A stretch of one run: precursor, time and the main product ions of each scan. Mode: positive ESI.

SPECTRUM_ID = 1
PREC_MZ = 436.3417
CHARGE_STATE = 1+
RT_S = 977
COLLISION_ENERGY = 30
#ProductMz  Abundance
51.0284  71
80.8741  67
149.0236  94
289.1872  81
302.7903  100
327.1207  89
388.4025  74
390.9173  85
426.9686  78
//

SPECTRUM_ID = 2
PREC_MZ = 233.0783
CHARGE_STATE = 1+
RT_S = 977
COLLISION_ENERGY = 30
#ProductMz  Abundance
56.9802  22
71.0430  23
144.8109  22
192.1753  24
233.0782  100
//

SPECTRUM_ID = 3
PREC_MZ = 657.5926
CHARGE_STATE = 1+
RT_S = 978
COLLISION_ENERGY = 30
#ProductMz  Abundance
64.0489  41
88.1006  35
140.0392  36
148.1069  39
221.0180  36
236.7312  35
239.2405  40
302.7875  49
330.3284  36
358.3098  100
368.0095  32
446.2620  34
655.8462  38
//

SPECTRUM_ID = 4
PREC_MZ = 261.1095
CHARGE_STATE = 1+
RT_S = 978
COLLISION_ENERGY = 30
#ProductMz  Abundance
74.8777  24
90.0978  23
225.1295  24
225.2147  25
261.1093  100
//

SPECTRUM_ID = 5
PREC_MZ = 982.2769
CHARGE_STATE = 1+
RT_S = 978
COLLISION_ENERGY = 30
#ProductMz  Abundance
91.0576  39
91.9004  29
155.9986  31
157.1591  32
167.0552  68
239.0942  63
299.0611  94
302.7806  57
302.8007  100
324.2388  35
330.7633  30
355.0695  42
359.0274  66
360.0310  30
376.7632  37
384.3235  37
497.8044  32
690.6323  31
703.5954  62
838.7384  39
//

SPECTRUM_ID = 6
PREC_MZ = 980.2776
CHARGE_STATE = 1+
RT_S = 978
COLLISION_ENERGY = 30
#ProductMz  Abundance
91.0577  31
109.0586  24
167.0554  59
171.1551  19
214.1417  100
225.0430  36
239.0945  45
264.2222  21
295.7669  22
299.0611  97
355.0693  54
359.0274  52
637.1496  23
880.4724  23
940.7215  25
947.2934  23
951.7294  25
//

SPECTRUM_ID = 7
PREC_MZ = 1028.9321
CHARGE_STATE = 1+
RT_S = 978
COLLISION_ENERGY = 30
#ProductMz  Abundance
80.0901  4
96.0151  3
150.9968  3
188.1207  4
225.9936  3
289.1273  3
302.7893  12
330.2700  3
355.2993  17
367.2985  4
384.2984  7
384.3251  100
401.3520  40
574.7205  4
701.2636  5
717.7319  4
920.8490  4
//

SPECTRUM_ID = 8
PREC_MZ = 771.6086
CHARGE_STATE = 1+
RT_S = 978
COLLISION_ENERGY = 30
#ProductMz  Abundance
85.9423  51
87.9151  48
91.0960  44
115.9491  49
158.0098  50
220.7536  48
225.2535  52
302.7840  100
302.8017  74
366.1260  53
396.3321  58
671.5521  53
//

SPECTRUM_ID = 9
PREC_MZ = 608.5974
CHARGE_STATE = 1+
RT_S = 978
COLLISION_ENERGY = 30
#ProductMz  Abundance
67.0059  41
83.8692  46
221.0177  39
249.0939  39
250.2528  75
275.8419  40
301.2157  50
302.7826  100
//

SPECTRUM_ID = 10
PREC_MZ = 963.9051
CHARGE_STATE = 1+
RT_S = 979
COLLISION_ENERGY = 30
#ProductMz  Abundance
100.1123  26
214.9330  27
288.8382  10
302.7948  12
364.3561  20
381.3829  100
473.1334  9
645.6266  39
709.9381  13
768.2438  11
836.0727  11
//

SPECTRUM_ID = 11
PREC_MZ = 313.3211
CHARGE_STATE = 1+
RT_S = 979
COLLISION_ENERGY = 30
#ProductMz  Abundance
62.0432  35
91.0545  79
118.0772  22
130.8621  24
140.1599  24
142.1588  85
150.9174  20
172.1690  90
195.9825  24
211.7517  40
247.9847  26
259.1952  27
273.2106  26
302.7843  47
303.6978  26
313.3207  100
//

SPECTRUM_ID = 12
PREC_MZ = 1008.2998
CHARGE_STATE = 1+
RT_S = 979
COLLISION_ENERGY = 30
#ProductMz  Abundance
144.8780  40
230.7386  45
267.8378  41
302.7900  100
337.0466  45
406.7348  45
514.9307  47
694.1450  54
707.5975  45
919.2244  52
980.7119  48
994.3529  51
//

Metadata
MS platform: Thermo Q Exactive HF-X Orbitrap
Run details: run type: pooled QC; method: data-dependent MS2, positive mode; chromatography: Reversed phase; Thermo Accucore C30 (150 x 2.1mm,2.6um); material: Hep3B Cells
Data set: Hep3B PNPLA3 wild type and PNPLA3(I148M) lipidomics
